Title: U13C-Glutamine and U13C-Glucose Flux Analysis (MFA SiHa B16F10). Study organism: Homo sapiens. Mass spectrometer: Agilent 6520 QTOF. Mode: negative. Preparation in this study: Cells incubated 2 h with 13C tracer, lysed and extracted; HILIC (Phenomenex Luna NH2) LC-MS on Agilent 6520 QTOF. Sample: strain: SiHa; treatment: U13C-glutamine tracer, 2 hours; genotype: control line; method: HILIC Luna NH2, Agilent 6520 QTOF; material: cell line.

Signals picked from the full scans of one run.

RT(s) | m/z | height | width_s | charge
1231 | 595.813 | 1.6e3 | 15 | -
1231 | 620.888 | 1.4e3 | 7 | -
1231 | 296.885 | 1.2e3 | 18 | -
1231 | 261.128 | 1.0e3 | 41 | -
1232 | 581.890 | 3.3e3 | 6 | -
1232 | 523.929 | 2.5e3 | 26 | -
1232 | 177.037 | 1.6e3 | 20 | -
1232 | 285.097 | 1.5e3 | 44 | -
1232 | 141.018 | 1.2e3 | 15 | -
1233 | 406.005 | 2.0e3 | 28 | -
1234 | 384.985 | 2.7e3 | 27 | -
1234 | 438.886 | 1.5e3 | 8 | -
1234 | 176.980 | 1.4e3 | 48 | -
1234 | 408.823 | 1.4e3 | 34 | -
1234 | 193.054 | 1.3e3 | 13 | -
1234 | 235.918 | 1.1e3 | 7 | -
1235 | 317.892 | 1.8e3 | 59 | -
1235 | 701.809 | 1.3e3 | 10 | -
1235 | 538.945 | 1.2e3 | 29 | -
1235 | 540.940 | 1.1e3 | 26 | -
1236 | 560.810 | 2.6e3 | 26 | -
1236 | 564.908 | 2.6e3 | 27 | -
1236 | 444.953 | 2.5e3 | 32 | 1
1236 | 699.891 | 1.1e3 | 6 | -
1236 | 478.836 | 1.1e3 | 10 | -
1236 | 438.960 | 1.0e3 | 12 | -
1236 | 702.803 | 1.0e3 | 20 | -
1237 | 323.030 | 2.1e3 | 22 | -
1237 | 150.941 | 1.7e3 | 21 | -
1237 | 261.953 | 1.2e3 | 8 | -
1238 | 558.941 | 2.2e3 | 17 | -
1238 | 356.995 | 2.2e3 | 186 | -
1238 | 502.954 | 1.4e3 | 21 | -
1239 | 252.924 | 2.6e3 | 34 | -
1239 | 526.924 | 2.4e3 | 24 | -
1240 | 462.962 | 2.0e3 | 25 | -
1240 | 345.014 | 1.3e3 | 47 | -
1241 | 560.936 | 2.2e3 | 24 | -
1241 | 272.945 | 1.6e3 | 20 | -
1241 | 602.894 | 1.3e3 | 16 | -
1241 | 516.834 | 1.3e3 | 7 | -
1241 | 177.040 | 1.3e3 | 6 | -
1241 | 372.965 | 1.3e3 | 38 | -
1241 | 157.123 | 1.1e3 | 90 | -
1241 | 721.908 | 1.0e3 | 6 | -
1241 | 664.909 | 1.0e3 | 15 | -
1242 | 620.901 | 3.1e3 | 11 | 1
1242 | 525.925 | 2.9e3 | 21 | -
1242 | 175.956 | 1.4e3 | 65 | -
1242 | 584.952 | 1.3e3 | 8 | -
1242 | 345.017 | 1.2e3 | 62 | -
1242 | 215.913 | 1.0e3 | 116 | -
1243 | 638.912 | 2.6e3 | 24 | 1
1243 | 516.964 | 1.2e3 | 8 | -
1244 | 562.859 | 1.9e3 | 12 | -
1244 | 193.057 | 1.2e3 | 19 | -
1244 | 313.906 | 1.1e3 | 8 | -
1244 | 838.751 | 1.0e3 | 27 | -
1245 | 463.977 | 3.1e3 | 29 | -
1245 | 681.797 | 2.5e3 | 23 | -
1245 | 625.921 | 1.8e3 | 22 | -
1245 | 604.902 | 1.4e3 | 15 | -
1245 | 235.921 | 1.2e3 | 42 | -
1246 | 428.027 | 2.5e3 | 26 | -
1246 | 582.899 | 1.8e3 | 18 | -
1246 | 513.972 | 1.6e3 | 27 | -
1246 | 546.943 | 1.5e3 | 25 | -
1246 | 591.950 | 1.4e3 | 20 | -
1246 | 236.911 | 1.4e3 | 18 | -
1246 | 554.937 | 1.1e3 | 21 | -
1247 | 717.905 | 1.7e3 | 28 | -
1247 | 176.976 | 1.3e3 | 8 | -
1248 | 687.939 | 1.6e3 | 20 | -
1248 | 721.901 | 1.5e3 | 17 | -
1248 | 272.940 | 1.3e3 | 7 | -
1248 | 120.035 | 1.3e3 | 11 | -
1248 | 191.020 | 1.1e3 | 65 | -
1249 | 640.785 | 1.5e3 | 21 | 1
1249 | 755.863 | 1.1e3 | 24 | -
1250 | 134.047 | 1.8e3 | 23 | -
1250 | 467.978 | 1.4e3 | 29 | -
1250 | 598.824 | 1.3e3 | 39 | -
1250 | 804.778 | 1.3e3 | 30 | 1
1250 | 489.994 | 1.2e3 | 19 | -
1250 | 554.927 | 1.2e3 | 9 | -
1251 | 177.035 | 1.4e3 | 9 | -
1252 | 567.946 | 2.3e3 | 27 | -
1252 | 449.000 | 1.8e3 | 25 | 1
1252 | 362.898 | 1.8e3 | 74 | -
1252 | 265.005 | 1.4e3 | 23 | -
1252 | 296.883 | 1.2e3 | 25 | -
1253 | 699.886 | 1.7e3 | 15 | -
1253 | 739.901 | 1.5e3 | 20 | -
1253 | 271.096 | 1.3e3 | 47 | -
1253 | 538.947 | 1.2e3 | 8 | -
1253 | 535.949 | 1.1e3 | 27 | -
1254 | 562.852 | 1.8e3 | 17 | -
1254 | 726.794 | 1.3e3 | 52 | -
1254 | 698.795 | 1.0e3 | 8 | -
1255 | 786.765 | 1.3e3 | 52 | -
1255 | 372.962 | 1.3e3 | 19 | -
1255 | 216.914 | 1.1e3 | 32 | -
1255 | 863.744 | 1.0e3 | 35 | -
1256 | 545.847 | 1.6e3 | 40 | -
1256 | 795.886 | 1.0e3 | 14 | -
1257 | 596.824 | 3.3e3 | 48 | -
1257 | 702.802 | 1.4e3 | 27 | -
1257 | 273.469 | 1.2e3 | 19 | -
1257 | 236.913 | 1.2e3 | 13 | -
1257 | 313.898 | 1.1e3 | 25 | -
1257 | 546.841 | 1.1e3 | 26 | -
1258 | 230.861 | 1.1e3 | 30 | -
1259 | 141.017 | 1.0e3 | 84 | -
1260 | 150.940 | 1.5e3 | 20 | -
1260 | 503.837 | 1.1e3 | 36 | -
1261 | 285.048 | 2.0e3 | 159 | -
1261 | 198.957 | 1.4e3 | 18 | -
1262 | 275.883 | 2.2e3 | 6 | -
1262 | 372.966 | 1.4e3 | 45 | -
1262 | 664.787 | 1.3e3 | 10 | -
1262 | 443.871 | 1.2e3 | 40 | -
1263 | 177.034 | 1.5e3 | 9 | -
1263 | 272.936 | 1.4e3 | 8 | -
1263 | 350.857 | 1.4e3 | 82 | -
1263 | 408.829 | 1.4e3 | 7 | -
1263 | 176.980 | 1.3e3 | 16 | -
1263 | 356.849 | 1.3e3 | 34 | -
1263 | 448.994 | 1.0e3 | 9 | -
1264 | 308.834 | 1.5e3 | 13 | -
1264 | 438.888 | 1.4e3 | 32 | -
1264 | 514.946 | 1.3e3 | 116 | -
1264 | 361.191 | 1.0e3 | 40 | -
1265 | 449.290 | 1.7e3 | 119 | -
1265 | 308.838 | 1.6e3 | 87 | -
1265 | 538.943 | 1.1e3 | 31 | -
1265 | 459.309 | 1.1e3 | 60 | -
1265 | 390.814 | 1.0e3 | 23 | -
1266 | 332.879 | 1.5e3 | 22 | -
1266 | 198.953 | 1.3e3 | 18 | -
1266 | 576.822 | 1.2e3 | 51 | -
1267 | 595.799 | 1.8e3 | 7 | -
1267 | 516.832 | 1.6e3 | 19 | -
1267 | 255.233 | 1.3e3 | 63 | -
1267 | 417.871 | 1.1e3 | 31 | -
1267 | 461.291 | 1.0e3 | 56 | -
1268 | 434.971 | 1.8e3 | 290 | -
1268 | 598.823 | 1.6e3 | 17 | 1
1268 | 134.973 | 1.2e3 | 129 | -
1268 | 551.819 | 1.2e3 | 27 | -
1269 | 270.931 | 3.0e3 | 29 | -
1269 | 176.931 | 2.3e3 | 43 | -
1269 | 264.008 | 1.8e3 | 24 | -
1269 | 314.886 | 1.7e3 | 9 | -
1269 | 254.961 | 1.5e3 | 12 | -
1270 | 195.907 | 1.4e3 | 28 | -
1270 | 344.029 | 1.1e3 | 9 | -
1271 | 271.881 | 1.6e3 | 92 | -
1271 | 276.928 | 1.5e3 | 21 | -
1271 | 475.308 | 1.0e3 | 30 | -
1272 | 416.269 | 1.3e3 | 47 | -
1273 | 408.827 | 1.6e3 | 20 | -
1273 | 576.826 | 1.1e3 | 27 | -
1274 | 208.935 | 1.8e3 | 122 | -
1274 | 332.875 | 1.3e3 | 7 | -
1274 | 355.853 | 1.0e3 | 44 | -
1275 | 275.106 | 1.5e3 | 77 | -
1275 | 296.881 | 1.1e3 | 14 | -
1276 | 254.956 | 1.4e3 | 7 | -
1276 | 198.958 | 1.4e3 | 6 | -
1276 | 475.301 | 1.2e3 | 7 | -
1276 | 582.813 | 1.1e3 | 30 | -
1277 | 312.839 | 1.4e3 | 12 | -
1277 | 265.005 | 1.3e3 | 37 | -
1277 | 230.858 | 1.0e3 | 17 | -
1278 | 358.879 | 1.5e3 | 23 | -
1279 | 150.944 | 1.8e3 | 14 | -
1279 | 561.824 | 1.3e3 | 5 | -
1280 | 498.854 | 1.1e3 | 40 | -
1281 | 486.673 | 1.9e3 | 24 | 2
1281 | 356.848 | 1.5e3 | 59 | -
1281 | 176.981 | 1.3e3 | 57 | -
1281 | 492.800 | 1.3e3 | 46 | -
1282 | 382.903 | 1.5e3 | 32 | -
1282 | 974.349 | 1.4e3 | 26 | 1
1282 | 192.072 | 1.1e3 | 19 | -
1283 | 285.096 | 1.5e3 | 104 | -
1283 | 195.907 | 1.3e3 | 19 | -
1283 | 598.829 | 1.3e3 | 17 | -
1283 | 447.275 | 1.2e3 | 86 | -
1284 | 674.797 | 1.2e3 | 58 | -
1284 | 152.932 | 1.1e3 | 105 | -
1284 | 482.955 | 1.1e3 | 6 | -
1285 | 270.932 | 2.6e3 | 6 | -
1285 | 264.007 | 1.9e3 | 51 | -
1285 | 150.941 | 1.6e3 | 83 | -
1285 | 272.089 | 1.6e3 | 66 | -
1285 | 332.881 | 1.6e3 | 6 | -
1285 | 417.874 | 1.2e3 | 30 | -
1286 | 353.856 | 3.3e3 | 7 | -
1286 | 330.848 | 3.1e3 | 137 | -
1286 | 275.109 | 1.7e3 | 33 | -
1286 | 177.037 | 1.5e3 | 27 | -
1287 | 736.768 | 1.0e3 | 34 | -
1288 | 208.073 | 1.3e3 | 4 | -
1288 | 368.804 | 1.2e3 | 59 | -
1289 | 561.819 | 1.7e3 | 12 | -
1289 | 698.770 | 1.2e3 | 8 | -
1290 | 276.879 | 2.4e3 | 97 | -
1290 | 254.959 | 1.4e3 | 32 | -
1290 | 672.755 | 1.1e3 | 43 | -
1290 | 630.794 | 1.0e3 | 38 | -
1291 | 193.055 | 1.4e3 | 83 | -
1291 | 286.914 | 1.3e3 | 13 | -
1291 | 175.955 | 1.3e3 | 18 | -
1293 | 188.906 | 1.1e3 | 16 | -
1294 | 270.931 | 2.5e3 | 43 | 1
1294 | 176.933 | 2.1e3 | 12 | -
1294 | 286.913 | 1.5e3 | 42 | -
1294 | 538.804 | 1.3e3 | 59 | -
1295 | 330.993 | 1.4e3 | 9 | -
1295 | 376.855 | 1.0e3 | 19 | -
1296 | 348.858 | 2.2e3 | 72 | -
1296 | 390.815 | 1.4e3 | 19 | -
1296 | 275.106 | 1.3e3 | 13 | -
1296 | 1041.041 | 1.3e3 | 27 | -
1296 | 691.977 | 1.0e3 | 6 | -
1297 | 597.891 | 1.4e3 | 16 | -
1297 | 538.945 | 1.3e3 | 111 | -
1297 | 698.763 | 1.2e3 | 19 | -
1297 | 546.837 | 1.2e3 | 19 | -
1297 | 249.017 | 1.0e3 | 31 | -
1298 | 176.929 | 2.5e3 | 23 | -
1298 | 381.906 | 2.1e3 | 100 | -
1298 | 174.058 | 1.8e3 | 9 | -
1298 | 311.092 | 1.3e3 | 31 | -
1298 | 556.809 | 1.2e3 | 18 | -
1300 | 598.821 | 1.4e3 | 31 | -
1300 | 176.976 | 1.2e3 | 9 | -
1300 | 805.771 | 1.2e3 | 53 | -
1300 | 519.981 | 1.1e3 | 9 | -
1300 | 483.881 | 1.1e3 | 47 | -
1301 | 563.938 | 1.5e3 | 24 | -
1301 | 313.899 | 1.1e3 | 40 | -
1302 | 543.960 | 3.2e3 | 22 | -
1302 | 479.972 | 2.5e3 | 23 | -
1302 | 408.825 | 1.8e3 | 35 | -
1303 | 581.942 | 3.1e3 | 24 | 1
1303 | 597.824 | 2.1e3 | 91 | -
1303 | 276.928 | 1.9e3 | 45 | -
1303 | 557.175 | 1.9e3 | 25 | -
1304 | 208.070 | 1.5e3 | 82 | -
1304 | 434.830 | 1.2e3 | 11 | -
1305 | 516.826 | 1.7e3 | 16 | -
1305 | 296.881 | 1.2e3 | 24 | -
1306 | 463.998 | 2.2e3 | 19 | -
1306 | 603.819 | 1.5e3 | 27 | -
1306 | 605.813 | 1.2e3 | 53 | -
1306 | 659.791 | 1.2e3 | 55 | 1
1307 | 330.898 | 2.3e3 | 129 | -
1307 | 372.966 | 1.1e3 | 11 | -
1308 | 484.876 | 1.7e3 | 8 | -
1308 | 523.987 | 1.2e3 | 20 | -
1310 | 804.767 | 1.3e3 | 9 | -
1310 | 503.836 | 1.3e3 | 51 | -
1311 | 275.881 | 2.9e3 | 64 | -
1311 | 177.035 | 1.3e3 | 7 | -
1312 | 452.824 | 1.5e3 | 14 | 1
1312 | 483.881 | 1.4e3 | 80 | -
1312 | 265.008 | 1.2e3 | 16 | -
1313 | 716.762 | 1.4e3 | 70 | -
1313 | 438.886 | 1.3e3 | 9 | -
1314 | 308.078 | 2.0e3 | 66 | -
1315 | 174.059 | 2.3e3 | 84 | -
1315 | 698.776 | 1.2e3 | 9 | -
1315 | 390.964 | 1.1e3 | 57 | -
1317 | 967.000 | 1.4e3 | 173 | -
1317 | 416.269 | 1.3e3 | 36 | -
1317 | 296.884 | 1.2e3 | 14 | -
1317 | 450.783 | 1.1e3 | 10 | -
1318 | 192.069 | 1.2e3 | 55 | -
1320 | 595.804 | 2.2e3 | 12 | -
1320 | 648.817 | 1.0e3 | 63 | -
1321 | 361.901 | 1.1e3 | 90 | -
1321 | 556.809 | 1.1e3 | 44 | -
1321 | 812.750 | 1.1e3 | 106 | -
1322 | 254.908 | 2.7e3 | 16 | -
1322 | 444.955 | 1.0e3 | 15 | -
1322 | 265.004 | 1.0e3 | 7 | -
1323 | 168.964 | 1.7e3 | 110 | -
1323 | 777.772 | 1.0e3 | 37 | -
1324 | 138.934 | 3.2e3 | 10 | -
1324 | 392.850 | 1.2e3 | 22 | -
1324 | 235.922 | 1.1e3 | 73 | -
1324 | 620.824 | 1.0e3 | 9 | -
1324 | 235.112 | 1.0e3 | 72 | -
1325 | 350.857 | 1.4e3 | 54 | -
1325 | 376.851 | 1.2e3 | 34 | -
1325 | 522.842 | 1.2e3 | 67 | -
1325 | 663.785 | 1.0e3 | 119 | -
1326 | 175.958 | 1.5e3 | 51 | -
1326 | 735.769 | 1.4e3 | 82 | -
1326 | 546.839 | 1.1e3 | 21 | -
1326 | 641.785 | 1.0e3 | 18 | -
1327 | 374.851 | 2.7e3 | 9 | -
1327 | 350.912 | 1.5e3 | 82 | -
1327 | 556.802 | 1.2e3 | 14 | -
1327 | 725.796 | 1.1e3 | 54 | -
1328 | 516.833 | 2.0e3 | 29 | -
1328 | 332.878 | 1.6e3 | 45 | -
1328 | 211.916 | 1.3e3 | 20 | -
1328 | 630.794 | 1.2e3 | 68 | -
1329 | 286.912 | 1.2e3 | 60 | -
1329 | 146.031 | 1.1e3 | 45 | -
1330 | 438.884 | 1.4e3 | 26 | -
1331 | 620.813 | 1.0e3 | 12 | -
1332 | 1104.393 | 2.0e3 | 25 | -
1332 | 416.268 | 1.1e3 | 50 | -
1332 | 942.720 | 1.1e3 | 54 | -
1333 | 812.742 | 1.1e3 | 12 | -
1333 | 555.818 | 1.0e3 | 28 | -
1333 | 255.233 | 1.0e3 | 31 | -
1334 | 176.931 | 2.5e3 | 34 | -
1336 | 452.829 | 1.9e3 | 25 | -
1337 | 264.010 | 1.3e3 | 13 | -
1337 | 538.803 | 1.2e3 | 24 | -
1338 | 312.983 | 1.9e3 | 11 | -
1338 | 561.825 | 1.9e3 | 51 | -
1338 | 698.771 | 1.4e3 | 30 | -
1338 | 330.996 | 1.3e3 | 29 | -
1339 | 157.945 | 1.1e3 | 50 | -
1340 | 562.837 | 1.9e3 | 11 | -
1340 | 551.815 | 1.8e3 | 104 | -
1340 | 492.806 | 1.1e3 | 14 | -
1340 | 272.087 | 1.1e3 | 16 | -
1340 | 208.073 | 1.0e3 | 8 | -
1340 | 390.963 | 1.0e3 | 9 | -
1341 | 390.815 | 1.5e3 | 46 | -
1341 | 741.761 | 1.2e3 | 40 | -
1341 | 538.801 | 1.0e3 | 5 | -
1343 | 275.107 | 1.4e3 | 71 | -
1343 | 98.953 | 1.4e3 | 85 | -
1343 | 605.809 | 1.3e3 | 14 | -
1343 | 356.847 | 1.3e3 | 38 | -
1343 | 313.898 | 1.1e3 | 46 | -
1344 | 613.786 | 1.1e3 | 91 | -
1344 | 255.235 | 1.1e3 | 16 | -
1345 | 516.825 | 1.8e3 | 5 | -
1345 | 512.802 | 1.2e3 | 17 | -
1345 | 498.851 | 1.1e3 | 34 | -
1346 | 603.814 | 1.8e3 | 56 | -
1346 | 648.809 | 1.4e3 | 21 | -
1346 | 264.006 | 1.3e3 | 11 | -
1346 | 193.057 | 1.3e3 | 7 | -
1346 | 434.831 | 1.2e3 | 20 | -
1347 | 270.931 | 2.2e3 | 19 | -
1347 | 559.809 | 2.1e3 | 363 | -
1347 | 417.870 | 1.3e3 | 54 | -
1347 | 296.883 | 1.3e3 | 17 | -
1348 | 314.882 | 2.4e3 | 35 | -
1348 | 356.851 | 1.3e3 | 9 | -
1349 | 543.853 | 1.9e3 | 12 | -
1349 | 1041.041 | 1.2e3 | 58 | -
1350 | 276.928 | 2.0e3 | 54 | -
1350 | 358.877 | 1.6e3 | 10 | -
1350 | 685.787 | 1.4e3 | 87 | -
1350 | 450.800 | 1.0e3 | 6 | -
1351 | 332.883 | 1.7e3 | 15 | -
1351 | 605.812 | 1.3e3 | 149 | -
1351 | 361.898 | 1.2e3 | 57 | -
1351 | 265.002 | 1.1e3 | 19 | -
1352 | 195.033 | 1.4e3 | 68 | -
1353 | 177.039 | 1.5e3 | 26 | -
1353 | 698.777 | 1.2e3 | 16 | -
1353 | 330.999 | 1.1e3 | 12 | -
1354 | 350.915 | 1.3e3 | 10 | -
1355 | 374.855 | 2.7e3 | 109 | -
1355 | 562.843 | 1.8e3 | 14 | -
1355 | 196.994 | 1.3e3 | 64 | -
1355 | 285.099 | 1.1e3 | 7 | -
1356 | 543.849 | 2.3e3 | 216 | -
1356 | 272.933 | 1.4e3 | 30 | -
1360 | 703.795 | 1.1e3 | 202 | -
1360 | 376.853 | 1.0e3 | 13 | -
1361 | 312.983 | 2.8e3 | 7 | 1
1361 | 521.847 | 2.3e3 | 139 | -
1361 | 562.836 | 1.7e3 | 7 | -
1361 | 545.845 | 1.5e3 | 146 | -
1361 | 743.760 | 1.2e3 | 271 | -
1362 | 176.929 | 2.2e3 | 5 | -
1362 | 561.830 | 1.7e3 | 18 | -
1362 | 452.829 | 1.7e3 | 11 | -
1363 | 254.958 | 1.5e3 | 43 | -
1363 | 491.803 | 1.5e3 | 70 | -
1363 | 777.780 | 1.2e3 | 6 | -
1363 | 120.039 | 1.2e3 | 22 | -
1363 | 805.770 | 1.1e3 | 31 | -
1363 | 556.804 | 1.0e3 | 23 | -
1364 | 348.857 | 2.2e3 | 12 | -
1364 | 438.881 | 1.7e3 | 105 | -
1365 | 864.740 | 2.1e3 | 320 | -
